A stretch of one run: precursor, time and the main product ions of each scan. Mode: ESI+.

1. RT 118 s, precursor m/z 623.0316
289.9327 | 7%; 291.9262 | 4%; 331.9439 | 8%; 351.9514 | 6%; 353.9462 | 4%; 393.9637 | 15%; 395.9584 | 4%; 413.9686 | 10%; 415.9671 | 10%; 455.9835 | 13%; 457.9801 | 4%; 475.9897 | 17%; 477.9849 | 28%; 478.9876 | 5%; 540.0031 | 82%; 541.0072 | 11%; 558.0149 | 25%; 559.0143 | 4%; 623.0320 | 100%

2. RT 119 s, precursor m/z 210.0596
84.9331 | 9%; 91.0276 | 18%; 93.0298 | 8%; 96.0300 | 7%; 108.0566 | 7%; 115.9871 | 5%; 117.0330 | 10%; 118.0419 | 9%; 122.0335 | 12%; 146.0354 | 11%; 149.0249 | 8%; 150.0335 | 23%; 164.0448 | 9%; 174.0353 | 67%; 175.0422 | 10%; 192.0482 | 100%; 193.0484 | 10%

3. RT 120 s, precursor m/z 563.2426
121.0393 | 13%; 135.0578 | 10%; 138.0686 | 18%; 145.0438 | 13%; 150.0713 | 20%; 162.0727 | 18%; 163.0567 | 17%; 164.0531 | 13%; 177.0728 | 100%; 178.0761 | 13%; 180.0840 | 15%; 194.0638 | 15%; 194.0993 | 10%; 212.0784 | 8%; 212.1150 | 7%; 238.0564 | 14%; 256.0676 | 8%; 308.1352 | 8%; 320.1414 | 10%; 325.1427 | 9%; 337.1456 | 8%; 375.1771 | 7%; 423.2067 | 7%; 449.1961 | 7%; 485.2085 | 11%; 486.2184 | 7%; 503.2171 | 10%; 509.2065 | 10%

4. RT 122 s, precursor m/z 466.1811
97.0381 | 20%; 115.9923 | 21%; 123.0545 | 22%; 129.0440 | 12%; 139.0538 | 6%; 141.0688 | 73%; 142.0727 | 7%; 143.9897 | 20%; 162.0018 | 100%; 163.0077 | 8%; 177.0726 | 9%; 199.0602 | 12%; 216.0896 | 6%; 217.0741 | 35%; 284.0801 | 6%; 312.1841 | 7%; 320.1040 | 18%; 337.1353 | 5%; 338.1352 | 6%; 391.1452 | 15%; 449.1566 | 6%

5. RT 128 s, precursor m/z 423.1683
121.0411 | 12%; 138.0705 | 12%; 151.0294 | 17%; 152.0127 | 13%; 162.0710 | 25%; 163.0753 | 9%; 169.0386 | 22%; 175.0527 | 21%; 177.0723 | 94%; 178.0759 | 12%; 194.1028 | 17%; 202.0687 | 11%; 216.0820 | 22%; 234.0948 | 63%; 235.0979 | 9%; 276.1042 | 14%; 283.0902 | 12%; 294.1187 | 36%; 314.0886 | 9%; 315.1191 | 9%; 318.1213 | 25%; 345.1328 | 32%; 363.1430 | 60%; 364.1456 | 14%; 378.1404 | 17%; 405.1560 | 21%; 406.1390 | 10%; 423.1665 | 100%

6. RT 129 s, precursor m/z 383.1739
84.0174 | 4%; 106.0399 | 5%; 117.0465 | 4%; 119.0617 | 3%; 121.0406 | 6%; 130.0275 | 3%; 134.0742 | 5%; 135.0578 | 3%; 137.0612 | 4%; 138.0697 | 24%; 145.0447 | 9%; 147.0566 | 2%; 149.0751 | 15%; 162.0714 | 25%; 163.0558 | 6%; 165.0714 | 3%; 176.0856 | 3%; 177.0723 | 100%; 178.0758 | 11%; 180.0826 | 2%; 189.0844 | 2%; 194.0997 | 12%; 217.0797 | 4%; 228.0882 | 2%; 245.1146 | 6%; 273.1100 | 4%; 274.0949 | 4%; 291.1222 | 7%

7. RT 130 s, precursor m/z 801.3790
132.0587 | 5%; 138.0677 | 6%; 147.0569 | 6%; 162.0714 | 31%; 163.0579 | 9%; 165.0702 | 7%; 176.0883 | 5%; 177.0728 | 88%; 178.0777 | 14%; 180.0836 | 14%; 194.0988 | 29%; 236.1145 | 8%; 245.1205 | 7%; 254.1223 | 15%; 273.1110 | 11%; 291.1215 | 69%; 292.1255 | 9%; 309.1306 | 5%; 323.1516 | 64%; 324.1528 | 8%; 341.1613 | 58%; 342.1658 | 14%; 351.1442 | 7%; 369.1671 | 7%; 383.1731 | 100%; 384.1769 | 24%; 401.1850 | 39%; 402.1875 | 9%

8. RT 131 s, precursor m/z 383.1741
84.0170 | 3%; 106.0396 | 3%; 117.0458 | 6%; 121.0413 | 8%; 130.0277 | 3%; 134.0735 | 4%; 137.0613 | 4%; 138.0694 | 29%; 144.0587 | 3%; 145.0436 | 9%; 147.0570 | 3%; 149.0746 | 12%; 162.0712 | 27%; 163.0555 | 4%; 163.0713 | 4%; 165.0708 | 4%; 176.0888 | 3%; 177.0723 | 100%; 178.0751 | 11%; 180.0820 | 3%; 194.1009 | 10%; 217.0815 | 5%; 228.0878 | 3%; 235.0935 | 3%; 245.1120 | 4%; 273.1100 | 6%; 274.0954 | 4%; 291.1217 | 6%

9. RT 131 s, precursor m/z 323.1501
84.0172 | 6%; 91.0273 | 2%; 117.0471 | 5%; 119.0606 | 4%; 121.0411 | 6%; 129.0786 | 4%; 130.0255 | 4%; 134.0732 | 7%; 136.0531 | 3%; 137.0621 | 2%; 138.0692 | 16%; 144.0565 | 4%; 145.0430 | 12%; 146.0455 | 3%; 147.0587 | 5%; 149.0740 | 11%; 150.0781 | 3%; 159.0577 | 3%; 162.0480 | 4%; 162.0710 | 9%; 163.0552 | 3%; 164.0880 | 2%; 177.0724 | 100%; 178.0768 | 13%; 194.0989 | 2%; 208.0785 | 3%; 274.0928 | 2%; 305.1363 | 2%

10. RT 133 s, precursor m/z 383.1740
106.0396 | 4%; 117.0461 | 5%; 119.0615 | 3%; 121.0410 | 8%; 130.0274 | 3%; 137.0619 | 3%; 138.0693 | 29%; 139.0722 | 3%; 145.0441 | 10%; 147.0565 | 3%; 149.0753 | 12%; 162.0461 | 2%; 162.0710 | 25%; 163.0560 | 5%; 165.0716 | 3%; 176.0887 | 4%; 177.0718 | 100%; 178.0759 | 14%; 189.0833 | 3%; 194.0997 | 11%; 195.1013 | 2%; 217.0817 | 5%; 228.0876 | 3%; 235.0926 | 3%; 245.1158 | 4%; 273.1110 | 4%; 274.0955 | 4%; 291.1224 | 7%

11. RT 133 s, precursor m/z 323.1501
84.0173 | 4%; 97.0386 | 3%; 110.0482 | 2%; 115.0312 | 3%; 117.0446 | 7%; 119.0621 | 8%; 121.0405 | 7%; 133.0423 | 2%; 134.0730 | 4%; 138.0691 | 14%; 144.0368 | 4%; 145.0442 | 10%; 149.0385 | 6%; 149.0751 | 17%; 150.0807 | 2%; 159.0588 | 3%; 162.0472 | 6%; 162.0704 | 8%; 165.0710 | 4%; 177.0723 | 100%; 178.0751 | 11%; 180.0939 | 3%; 194.0979 | 3%; 217.0863 | 2%; 274.0976 | 2%

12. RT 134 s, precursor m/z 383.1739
84.0180 | 3%; 106.0403 | 4%; 117.0455 | 4%; 119.0613 | 3%; 121.0412 | 10%; 130.0274 | 3%; 133.0421 | 3%; 134.0740 | 4%; 137.0613 | 3%; 138.0694 | 29%; 145.0436 | 8%; 147.0574 | 3%; 149.0753 | 17%; 162.0715 | 29%; 163.0555 | 5%; 163.0721 | 4%; 176.0885 | 3%; 177.0722 | 100%; 178.0758 | 12%; 180.0831 | 3%; 189.0841 | 3%; 194.1001 | 12%; 217.0815 | 6%; 235.0933 | 3%; 245.1139 | 5%; 273.1097 | 5%; 274.0980 | 3%; 291.1218 | 7%

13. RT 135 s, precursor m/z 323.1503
115.0307 | 3%; 117.0453 | 10%; 119.0623 | 5%; 121.0413 | 10%; 134.0736 | 3%; 138.0697 | 17%; 144.0362 | 2%; 144.0614 | 2%; 145.0433 | 14%; 146.0519 | 4%; 147.0555 | 3%; 149.0380 | 3%; 149.0746 | 20%; 162.0460 | 3%; 162.0701 | 5%; 163.0534 | 3%; 175.1029 | 4%; 176.0906 | 3%; 177.0719 | 100%; 178.0746 | 15%; 179.0765 | 3%; 194.1015 | 5%; 217.0823 | 4%; 235.0930 | 2%; 273.1086 | 3%; 274.0953 | 3%; 305.1358 | 5%; 323.1477 | 4%

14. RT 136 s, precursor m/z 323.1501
84.0176 | 8%; 117.0461 | 6%; 119.0604 | 5%; 121.0414 | 10%; 123.0445 | 3%; 133.0416 | 3%; 134.0481 | 3%; 134.0734 | 6%; 135.0607 | 3%; 136.0535 | 3%; 138.0692 | 18%; 144.0602 | 4%; 145.0437 | 8%; 146.0469 | 3%; 147.0605 | 5%; 149.0363 | 3%; 149.0736 | 13%; 162.0461 | 3%; 162.0711 | 15%; 165.0709 | 5%; 175.0992 | 3%; 177.0722 | 100%; 178.0746 | 12%; 179.0766 | 3%; 194.0990 | 5%; 245.1146 | 4%; 273.1110 | 3%; 274.0944 | 4%

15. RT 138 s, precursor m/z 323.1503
84.0162 | 4%; 106.0394 | 4%; 117.0457 | 7%; 119.0616 | 6%; 121.0403 | 7%; 129.0799 | 4%; 133.0401 | 3%; 134.0488 | 5%; 134.0756 | 3%; 137.0585 | 3%; 138.0697 | 14%; 144.0347 | 4%; 145.0448 | 7%; 147.0589 | 3%; 149.0401 | 2%; 149.0759 | 15%; 159.0643 | 2%; 162.0469 | 5%; 162.0704 | 11%; 164.0867 | 2%; 165.0723 | 4%; 177.0724 | 100%; 178.0760 | 17%; 179.0792 | 2%; 194.0974 | 3%; 217.0811 | 5%; 291.1208 | 2%; 305.1441 | 3%

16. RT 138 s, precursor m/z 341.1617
84.0165 | 21%; 97.0392 | 9%; 106.0404 | 30%; 107.0250 | 9%; 121.0412 | 34%; 124.0524 | 18%; 129.0430 | 11%; 130.0279 | 10%; 132.0580 | 9%; 134.0753 | 17%; 135.0582 | 15%; 137.0373 | 13%; 137.0628 | 9%; 138.0687 | 100%; 139.0539 | 9%; 147.0530 | 9%; 150.0695 | 21%; 162.0718 | 77%; 163.0570 | 32%; 177.0722 | 25%; 194.1004 | 32%; 195.0852 | 11%; 273.1099 | 12%; 274.0928 | 18%; 291.1225 | 20%; 309.1345 | 10%; 323.1488 | 9%; 341.1609 | 16%

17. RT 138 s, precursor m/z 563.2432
121.0392 | 5%; 138.0706 | 7%; 150.0704 | 18%; 162.0709 | 18%; 163.0559 | 11%; 164.0499 | 11%; 177.0722 | 100%; 178.0755 | 10%; 180.0842 | 13%; 194.0642 | 15%; 194.1001 | 14%; 195.0861 | 8%; 212.0763 | 9%; 216.0884 | 5%; 238.0549 | 6%; 248.1120 | 7%; 254.1252 | 6%; 291.1159 | 5%; 325.1437 | 6%; 341.1576 | 5%; 373.1670 | 5%; 375.1861 | 17%; 405.1952 | 8%; 423.2023 | 6%; 435.1757 | 7%; 467.1949 | 8%; 485.2053 | 10%; 503.2197 | 8%

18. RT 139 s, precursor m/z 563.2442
121.0414 | 7%; 138.0688 | 6%; 150.0703 | 10%; 162.0715 | 10%; 163.0558 | 14%; 164.0516 | 13%; 173.1093 | 7%; 177.0721 | 100%; 178.0751 | 8%; 180.0843 | 8%; 188.0535 | 6%; 194.0624 | 7%; 194.0993 | 19%; 195.0825 | 7%; 201.1063 | 6%; 208.0424 | 6%; 212.0764 | 6%; 238.0557 | 9%; 248.1163 | 5%; 254.1263 | 6%; 325.1444 | 5%; 355.1543 | 5%; 375.1839 | 6%; 387.1867 | 6%; 435.1704 | 6%; 449.1842 | 5%; 485.2092 | 12%; 503.2169 | 7%

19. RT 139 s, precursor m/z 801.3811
138.0687 | 9%; 147.0565 | 5%; 150.0706 | 7%; 162.0719 | 27%; 163.0580 | 5%; 177.0723 | 100%; 178.0758 | 14%; 180.0850 | 7%; 194.1001 | 41%; 195.1038 | 5%; 212.1113 | 11%; 236.1138 | 17%; 254.1239 | 16%; 273.1115 | 10%; 291.1223 | 79%; 292.1250 | 10%; 305.1399 | 8%; 309.1344 | 8%; 323.1500 | 61%; 324.1514 | 13%; 341.1626 | 62%; 342.1667 | 11%; 351.1453 | 6%; 369.1581 | 8%; 383.1731 | 86%; 384.1754 | 14%; 401.1847 | 24%; 402.1877 | 6%

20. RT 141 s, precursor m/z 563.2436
106.0415 | 5%; 132.0579 | 4%; 136.0551 | 4%; 138.0697 | 9%; 149.0753 | 5%; 150.0697 | 10%; 162.0718 | 11%; 163.0553 | 12%; 164.0514 | 10%; 177.0723 | 100%; 178.0754 | 9%; 180.0836 | 8%; 194.0636 | 9%; 194.0991 | 19%; 195.0810 | 5%; 208.0434 | 4%; 212.0766 | 9%; 230.1022 | 5%; 238.0571 | 6%; 248.1112 | 5%; 254.1267 | 5%; 280.1419 | 5%; 325.1418 | 5%; 375.1827 | 5%; 449.1885 | 6%; 485.2060 | 8%; 503.2189 | 6%; 527.2230 | 5%

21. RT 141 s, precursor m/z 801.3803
138.0699 | 8%; 150.0714 | 8%; 162.0713 | 39%; 163.0556 | 13%; 177.0723 | 95%; 178.0756 | 19%; 180.0816 | 8%; 194.0997 | 56%; 195.1020 | 7%; 205.0697 | 6%; 212.1095 | 5%; 236.1137 | 15%; 245.1152 | 6%; 254.1251 | 23%; 273.1129 | 11%; 291.1222 | 77%; 292.1262 | 18%; 305.1401 | 5%; 309.1347 | 6%; 323.1501 | 68%; 324.1541 | 11%; 341.1618 | 64%; 342.1649 | 12%; 351.1451 | 11%; 369.1560 | 9%; 383.1733 | 100%; 384.1780 | 23%; 401.1863 | 25%

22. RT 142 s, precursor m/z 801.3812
138.0688 | 8%; 145.0434 | 6%; 150.0711 | 10%; 162.0706 | 31%; 163.0570 | 8%; 176.0895 | 6%; 177.0722 | 95%; 178.0757 | 13%; 180.0838 | 10%; 194.0999 | 49%; 212.1126 | 10%; 236.1140 | 18%; 254.1233 | 19%; 273.1100 | 10%; 291.1223 | 97%; 292.1260 | 16%; 305.1402 | 8%; 309.1324 | 6%; 323.1499 | 70%; 324.1532 | 14%; 341.1601 | 57%; 342.1654 | 12%; 351.1452 | 8%; 369.1590 | 9%; 383.1740 | 100%; 384.1789 | 23%; 401.1853 | 24%; 402.1885 | 10%

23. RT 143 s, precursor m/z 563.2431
121.0405 | 4%; 130.0293 | 5%; 138.0676 | 11%; 150.0705 | 8%; 162.0712 | 16%; 163.0553 | 9%; 164.0503 | 16%; 177.0719 | 100%; 178.0755 | 14%; 180.0835 | 11%; 194.0654 | 7%; 194.1001 | 22%; 208.0455 | 6%; 212.0786 | 6%; 230.1013 | 4%; 236.1160 | 4%; 238.0566 | 5%; 256.0680 | 6%; 272.1355 | 6%; 337.1452 | 5%; 341.1669 | 5%; 355.1565 | 5%; 375.1847 | 9%; 387.1833 | 5%; 405.1944 | 6%; 423.2060 | 5%; 485.2076 | 9%; 503.2175 | 9%

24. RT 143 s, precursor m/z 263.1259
70.0363 | 6%; 84.0526 | 4%; 93.0444 | 6%; 95.0604 | 4%; 103.0290 | 15%; 104.0323 | 3%; 107.0244 | 4%; 110.0467 | 5%; 116.0468 | 37%; 120.0576 | 100%; 121.0607 | 11%; 123.9823 | 5%; 134.0352 | 3%; 135.0588 | 3%; 139.9782 | 3%; 141.9950 | 11%; 145.0440 | 10%; 159.0260 | 3%; 159.0698 | 3%; 160.0066 | 8%; 163.0534 | 4%; 173.0097 | 2%; 176.0452 | 7%; 177.0726 | 12%; 185.0032 | 5%; 199.0517 | 5%; 200.0543 | 3%; 263.1291 | 3%

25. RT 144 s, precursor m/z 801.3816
138.0699 | 11%; 147.0571 | 7%; 150.0700 | 8%; 162.0708 | 31%; 177.0722 | 100%; 178.0750 | 12%; 180.0827 | 12%; 194.0994 | 48%; 212.1130 | 6%; 236.1129 | 13%; 245.1154 | 5%; 254.1247 | 23%; 273.1110 | 10%; 274.0981 | 5%; 291.1220 | 81%; 292.1240 | 13%; 305.1406 | 6%; 309.1355 | 9%; 323.1495 | 65%; 324.1524 | 12%; 341.1610 | 54%; 342.1660 | 9%; 351.1458 | 10%; 369.1574 | 6%; 383.1739 | 96%; 384.1770 | 20%; 401.1856 | 22%; 402.1879 | 5%

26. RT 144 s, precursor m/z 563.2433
121.0415 | 4%; 132.0585 | 4%; 138.0702 | 6%; 149.0746 | 4%; 150.0708 | 7%; 162.0710 | 13%; 163.0558 | 14%; 164.0516 | 11%; 177.0725 | 100%; 178.0766 | 12%; 180.0826 | 10%; 194.0643 | 10%; 194.1015 | 14%; 208.0412 | 6%; 212.0780 | 6%; 212.1114 | 4%; 238.0522 | 4%; 248.1167 | 4%; 254.1231 | 4%; 256.0667 | 7%; 325.1455 | 7%; 341.1659 | 4%; 373.1696 | 5%; 375.1823 | 12%; 423.2091 | 5%; 467.1966 | 5%; 485.2091 | 5%; 503.2218 | 7%

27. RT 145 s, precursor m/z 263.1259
70.0374 | 5%; 103.0282 | 11%; 105.0450 | 5%; 116.0469 | 25%; 117.0519 | 3%; 119.0638 | 3%; 120.0570 | 100%; 121.0608 | 8%; 121.0743 | 6%; 123.9837 | 4%; 132.0552 | 3%; 138.1056 | 10%; 141.9963 | 6%; 145.0432 | 6%; 147.0620 | 3%; 149.0776 | 5%; 152.1262 | 4%; 163.0591 | 8%; 166.1027 | 14%; 167.1049 | 5%; 173.0750 | 3%; 177.0013 | 3%; 182.1372 | 16%; 183.1384 | 3%; 184.1156 | 40%; 202.1266 | 6%; 208.1180 | 11%; 226.1279 | 7%

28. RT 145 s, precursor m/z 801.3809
138.0692 | 11%; 147.0539 | 6%; 150.0714 | 10%; 162.0716 | 40%; 163.0555 | 6%; 176.0874 | 7%; 177.0721 | 100%; 178.0766 | 15%; 180.0836 | 12%; 194.1003 | 52%; 195.1020 | 6%; 212.1124 | 7%; 236.1141 | 15%; 254.1252 | 19%; 273.1105 | 10%; 291.1224 | 93%; 292.1261 | 15%; 305.1353 | 6%; 309.1335 | 8%; 323.1498 | 58%; 324.1541 | 11%; 341.1609 | 47%; 342.1628 | 10%; 351.1461 | 11%; 369.1539 | 6%; 383.1736 | 99%; 384.1766 | 24%; 401.1858 | 22%

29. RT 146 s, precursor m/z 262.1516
70.0343 | 8%; 94.0413 | 3%; 103.0295 | 15%; 115.0310 | 3%; 116.0464 | 33%; 117.0466 | 4%; 120.0571 | 100%; 121.0612 | 8%; 123.9842 | 6%; 130.0276 | 3%; 138.1083 | 4%; 141.9955 | 8%; 145.0449 | 5%; 149.0743 | 5%; 160.0071 | 5%; 163.0552 | 10%; 167.0383 | 3%; 176.0498 | 5%; 177.0728 | 10%; 184.0743 | 4%; 184.1120 | 9%; 185.0023 | 4%; 185.1188 | 3%; 189.0017 | 3%; 190.0410 | 3%; 199.0516 | 5%; 203.0148 | 8%; 221.0312 | 7%

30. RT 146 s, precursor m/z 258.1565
69.0397 | 2%; 85.0012 | 100%; 86.0036 | 5%; 86.0710 | 3%; 97.0391 | 4%; 137.0733 | 3%; 141.9969 | 2%; 144.0791 | 14%; 145.0425 | 4%; 145.0812 | 2%; 149.0773 | 2%; 160.0066 | 4%; 162.0717 | 2%; 177.0700 | 3%; 199.0790 | 10%; 258.1566 | 15%

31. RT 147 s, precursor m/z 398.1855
84.0170 | 11%; 106.0403 | 14%; 121.0414 | 20%; 124.0526 | 11%; 129.0430 | 9%; 130.0271 | 15%; 134.0742 | 12%; 135.0584 | 9%; 138.0693 | 86%; 145.0435 | 12%; 149.0753 | 10%; 150.0704 | 35%; 162.0714 | 100%; 163.0556 | 37%; 176.0880 | 13%; 177.0722 | 87%; 180.0834 | 26%; 194.1001 | 61%; 217.0810 | 15%; 228.0874 | 10%; 235.0929 | 10%; 245.1143 | 20%; 273.1108 | 23%; 274.0950 | 15%; 291.1226 | 54%; 309.1332 | 13%; 323.1500 | 13%; 341.1611 | 19%

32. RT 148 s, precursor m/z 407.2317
86.0701 | 27%; 96.0202 | 8%; 120.0575 | 17%; 126.0326 | 7%; 128.0838 | 14%; 148.0390 | 8%; 164.0874 | 56%; 165.0887 | 11%; 168.0836 | 12%; 177.0722 | 9%; 188.0511 | 7%; 194.1020 | 14%; 196.1163 | 26%; 200.1100 | 7%; 210.0945 | 17%; 212.1115 | 33%; 230.1245 | 100%; 231.1263 | 17%; 240.1063 | 9%; 245.1731 | 14%; 258.1209 | 9%; 276.1289 | 10%; 277.1794 | 7%; 323.1861 | 87%; 324.1862 | 25%; 353.1974 | 25%; 371.2091 | 25%; 372.2137 | 8%

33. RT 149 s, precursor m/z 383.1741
84.0173 | 4%; 106.0400 | 4%; 117.0462 | 5%; 119.0619 | 4%; 121.0414 | 8%; 129.0432 | 3%; 130.0269 | 3%; 134.0746 | 5%; 135.0583 | 2%; 137.0616 | 4%; 138.0695 | 28%; 139.0727 | 3%; 145.0439 | 9%; 147.0577 | 3%; 149.0750 | 15%; 162.0716 | 25%; 163.0558 | 5%; 165.0716 | 3%; 177.0723 | 100%; 178.0756 | 13%; 189.0842 | 3%; 194.0995 | 11%; 217.0815 | 5%; 228.0867 | 2%; 245.1139 | 5%; 273.1113 | 5%; 274.0961 | 4%; 291.1223 | 7%

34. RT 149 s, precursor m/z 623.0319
291.9264 | 4%; 331.9448 | 5%; 351.9518 | 5%; 393.9634 | 14%; 413.9711 | 9%; 415.9676 | 11%; 455.9811 | 11%; 457.9803 | 4%; 475.9896 | 14%; 477.9851 | 26%; 540.0031 | 72%; 541.0062 | 8%; 558.0139 | 26%; 623.0320 | 100%

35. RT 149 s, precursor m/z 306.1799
72.0158 | 18%; 114.0306 | 16%; 118.0272 | 49%; 119.0274 | 13%; 120.0556 | 13%; 131.0616 | 10%; 132.0476 | 11%; 132.0570 | 15%; 138.1041 | 10%; 144.0579 | 20%; 146.0390 | 24%; 147.0595 | 11%; 159.0714 | 24%; 170.0399 | 13%; 176.0894 | 12%; 180.0679 | 9%; 182.1351 | 12%; 188.0528 | 97%; 189.0548 | 11%; 205.0780 | 12%; 210.1326 | 81%; 211.1349 | 8%; 226.1654 | 22%; 228.1446 | 100%; 229.1482 | 19%; 246.1557 | 75%; 252.1440 | 21%; 270.1523 | 16%

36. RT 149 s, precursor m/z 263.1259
70.0356 | 6%; 84.0537 | 4%; 93.0452 | 5%; 103.0298 | 13%; 116.0473 | 24%; 117.0469 | 8%; 120.0568 | 100%; 121.0581 | 10%; 123.9836 | 12%; 135.0594 | 4%; 136.0551 | 4%; 139.9772 | 3%; 141.9953 | 8%; 145.0419 | 9%; 149.0766 | 4%; 160.0064 | 6%; 161.0868 | 3%; 163.0553 | 12%; 167.0385 | 4%; 176.0480 | 4%; 177.0715 | 8%; 178.0166 | 4%; 185.0061 | 4%; 185.0504 | 4%; 199.0547 | 5%; 203.0148 | 4%; 221.0261 | 5%; 261.1237 | 4%

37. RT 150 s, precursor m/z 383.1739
84.0171 | 4%; 106.0403 | 5%; 117.0462 | 5%; 119.0621 | 4%; 121.0416 | 8%; 129.0433 | 3%; 130.0266 | 4%; 134.0738 | 4%; 137.0623 | 3%; 138.0694 | 28%; 139.0727 | 2%; 145.0434 | 10%; 147.0579 | 3%; 149.0752 | 14%; 162.0713 | 26%; 163.0551 | 6%; 165.0704 | 4%; 176.0878 | 3%; 177.0722 | 100%; 178.0755 | 11%; 189.0853 | 3%; 194.0997 | 11%; 217.0813 | 6%; 228.0875 | 4%; 245.1141 | 5%; 273.1110 | 5%; 274.0964 | 4%; 291.1218 | 6%

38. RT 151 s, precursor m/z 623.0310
289.9305 | 4%; 331.9459 | 6%; 351.9503 | 5%; 353.9472 | 4%; 393.9639 | 12%; 395.9594 | 4%; 413.9711 | 10%; 415.9659 | 9%; 455.9831 | 11%; 457.9751 | 5%; 475.9900 | 13%; 477.9849 | 28%; 540.0043 | 70%; 541.0065 | 10%; 558.0156 | 21%; 623.0310 | 100%

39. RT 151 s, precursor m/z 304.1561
72.0521 | 13%; 84.0544 | 8%; 86.0701 | 9%; 98.0335 | 6%; 110.0457 | 12%; 118.0630 | 7%; 121.0431 | 6%; 129.0815 | 10%; 130.0430 | 19%; 130.0795 | 8%; 132.0588 | 39%; 133.0641 | 7%; 134.0754 | 6%; 142.0415 | 7%; 143.0970 | 21%; 144.0597 | 43%; 146.0385 | 17%; 147.0386 | 9%; 157.1139 | 7%; 159.0720 | 100%; 160.0735 | 6%; 161.0762 | 7%; 163.0565 | 8%; 170.0419 | 22%; 188.0516 | 61%; 203.1221 | 9%; 205.0805 | 13%; 218.0847 | 6%

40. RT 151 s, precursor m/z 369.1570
84.0167 | 24%; 86.0685 | 6%; 94.0397 | 6%; 102.0300 | 6%; 106.0403 | 6%; 110.0459 | 8%; 124.0525 | 11%; 130.0273 | 32%; 134.0733 | 11%; 135.0571 | 24%; 136.0547 | 10%; 139.0528 | 7%; 150.0708 | 28%; 162.0716 | 20%; 163.0554 | 100%; 169.1141 | 8%; 175.1008 | 6%; 180.0828 | 27%; 181.0683 | 8%; 189.0847 | 7%; 217.0834 | 7%; 239.1238 | 11%; 263.1259 | 6%; 309.1317 | 14%; 322.2002 | 7%; 351.1455 | 8%; 354.1946 | 6%; 369.1595 | 14%

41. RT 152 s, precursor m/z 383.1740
84.0172 | 4%; 106.0406 | 5%; 117.0463 | 6%; 119.0618 | 4%; 121.0414 | 9%; 129.0429 | 3%; 130.0271 | 3%; 134.0741 | 4%; 137.0616 | 4%; 138.0691 | 29%; 145.0432 | 10%; 147.0579 | 3%; 149.0751 | 14%; 162.0488 | 2%; 162.0715 | 26%; 163.0553 | 6%; 165.0707 | 3%; 176.0883 | 2%; 177.0722 | 100%; 178.0751 | 14%; 189.0845 | 3%; 194.0998 | 11%; 217.0817 | 5%; 228.0864 | 3%; 245.1144 | 5%; 273.1105 | 4%; 274.0949 | 4%; 291.1224 | 6%

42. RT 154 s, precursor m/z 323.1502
84.0170 | 2%; 91.0278 | 2%; 115.0307 | 2%; 117.0464 | 7%; 119.0622 | 5%; 121.0405 | 6%; 134.0741 | 3%; 135.0575 | 2%; 137.0613 | 2%; 138.0691 | 10%; 145.0439 | 6%; 146.0494 | 3%; 149.0746 | 13%; 162.0473 | 5%; 162.0714 | 8%; 165.0726 | 3%; 177.0721 | 100%; 178.0757 | 11%; 194.0992 | 4%; 217.0817 | 2%

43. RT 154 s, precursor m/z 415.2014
106.0403 | 9%; 117.0453 | 8%; 121.0409 | 30%; 129.0428 | 8%; 132.0578 | 19%; 134.0742 | 15%; 138.0690 | 71%; 145.0432 | 12%; 149.0754 | 12%; 162.0711 | 88%; 163.0571 | 11%; 163.0722 | 11%; 164.0875 | 11%; 176.0879 | 40%; 177.0723 | 100%; 178.0751 | 12%; 194.0998 | 54%; 209.0995 | 9%; 217.0811 | 12%; 235.0933 | 10%; 245.1143 | 12%; 273.1107 | 18%; 274.0954 | 17%; 291.1226 | 54%; 292.1245 | 8%; 305.1383 | 20%; 323.1499 | 18%; 355.1774 | 12%

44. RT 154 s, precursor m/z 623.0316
289.9317 | 4%; 331.9439 | 8%; 351.9506 | 8%; 393.9635 | 14%; 413.9724 | 11%; 415.9652 | 7%; 455.9825 | 16%; 457.9772 | 4%; 475.9905 | 17%; 477.9856 | 28%; 540.0044 | 73%; 541.0047 | 9%; 558.0139 | 20%; 623.0320 | 100%

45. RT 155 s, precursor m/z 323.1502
84.0164 | 2%; 91.0271 | 3%; 117.0451 | 6%; 119.0628 | 5%; 121.0416 | 8%; 133.0417 | 2%; 134.0736 | 3%; 135.0578 | 3%; 137.0617 | 3%; 138.0691 | 12%; 144.0337 | 2%; 145.0433 | 8%; 147.0566 | 3%; 149.0757 | 15%; 150.0801 | 2%; 162.0478 | 6%; 162.0723 | 8%; 165.0716 | 3%; 177.0723 | 100%; 178.0750 | 13%; 194.0997 | 3%; 217.0812 | 3%

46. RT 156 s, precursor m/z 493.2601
70.0357 | 18%; 84.0526 | 12%; 110.0464 | 10%; 126.0336 | 10%; 129.0783 | 16%; 136.0519 | 10%; 140.0468 | 12%; 171.0960 | 9%; 177.0743 | 12%; 187.0910 | 9%; 199.0875 | 9%; 213.1064 | 12%; 215.0867 | 9%; 217.1016 | 100%; 223.0917 | 10%; 226.1026 | 15%; 243.1187 | 11%; 244.1160 | 25%; 246.1048 | 9%; 263.1272 | 22%; 277.1077 | 14%; 296.1517 | 19%; 314.1617 | 69%; 315.1666 | 19%; 330.1706 | 9%; 343.1873 | 15%; 456.2742 | 11%; 493.2659 | 9%

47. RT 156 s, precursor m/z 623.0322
289.9292 | 4%; 331.9435 | 8%; 351.9499 | 3%; 393.9632 | 12%; 413.9685 | 7%; 415.9663 | 9%; 455.9824 | 13%; 457.9771 | 4%; 475.9881 | 11%; 477.9853 | 24%; 540.0034 | 70%; 541.0070 | 7%; 558.0159 | 22%; 623.0317 | 100%

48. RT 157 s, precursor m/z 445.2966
70.0362 | 9%; 72.0512 | 12%; 84.0186 | 11%; 84.0532 | 8%; 86.0699 | 74%; 110.0456 | 13%; 120.0527 | 10%; 127.0089 | 12%; 129.0801 | 17%; 130.0266 | 7%; 141.0795 | 10%; 143.0967 | 8%; 145.0213 | 7%; 145.0422 | 7%; 147.0541 | 7%; 157.1119 | 7%; 159.0707 | 7%; 162.0735 | 7%; 169.1126 | 6%; 177.0719 | 18%; 185.1468 | 100%; 186.1480 | 11%; 199.1619 | 12%; 213.1439 | 51%; 215.1220 | 15%; 233.1331 | 25%; 341.1428 | 17%; 400.2201 | 11%

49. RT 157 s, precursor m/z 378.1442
70.0359 | 18%; 84.0540 | 9%; 110.0471 | 12%; 120.0574 | 14%; 121.0408 | 13%; 124.0118 | 9%; 129.0788 | 14%; 135.0588 | 9%; 138.0675 | 11%; 139.0546 | 8%; 153.0459 | 8%; 166.0409 | 8%; 167.0650 | 10%; 172.0658 | 16%; 177.0719 | 58%; 190.0670 | 7%; 200.0648 | 8%; 217.0698 | 9%; 222.0970 | 16%; 243.0740 | 77%; 244.0771 | 19%; 246.0996 | 20%; 288.1075 | 12%; 300.1097 | 48%; 301.1109 | 9%; 318.1198 | 100%; 319.1209 | 20%; 378.1427 | 32%

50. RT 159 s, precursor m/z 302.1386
70.0368 | 3%; 84.0539 | 4%; 86.0686 | 5%; 114.0319 | 6%; 116.0476 | 8%; 117.0322 | 4%; 118.0400 | 2%; 120.0560 | 3%; 125.0493 | 4%; 129.0791 | 4%; 130.0422 | 17%; 132.0583 | 38%; 133.0617 | 7%; 142.0435 | 7%; 144.0589 | 5%; 144.0825 | 2%; 153.0804 | 4%; 159.0712 | 100%; 160.0744 | 11%; 170.0404 | 16%; 171.0494 | 3%; 172.0561 | 5%; 201.1055 | 2%; 285.1116 | 7%

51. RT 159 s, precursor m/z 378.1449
70.0368 | 7%; 72.0514 | 6%; 86.0687 | 9%; 110.0450 | 8%; 120.0583 | 17%; 121.0399 | 10%; 129.0798 | 8%; 135.0573 | 6%; 149.0752 | 8%; 162.0698 | 7%; 162.0925 | 9%; 163.0551 | 15%; 166.0654 | 14%; 169.0753 | 6%; 177.0713 | 43%; 187.0896 | 11%; 194.0967 | 7%; 195.0889 | 9%; 217.0728 | 8%; 222.0950 | 6%; 246.0962 | 9%; 288.1079 | 14%; 296.1333 | 8%; 300.1092 | 36%; 301.1141 | 8%; 318.1196 | 100%; 319.1237 | 22%; 378.1425 | 22%

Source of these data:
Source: Ramariopsis kunzei
Mass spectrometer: impact HD
Run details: material: mushroom fruiting body tissue; setting: wild collected, mushroom festival, rural; extract: methanol
Title: Mount Pisgah Mushrooms 2019 Samples
Keywords: Mushrooms, Mount Pisgah
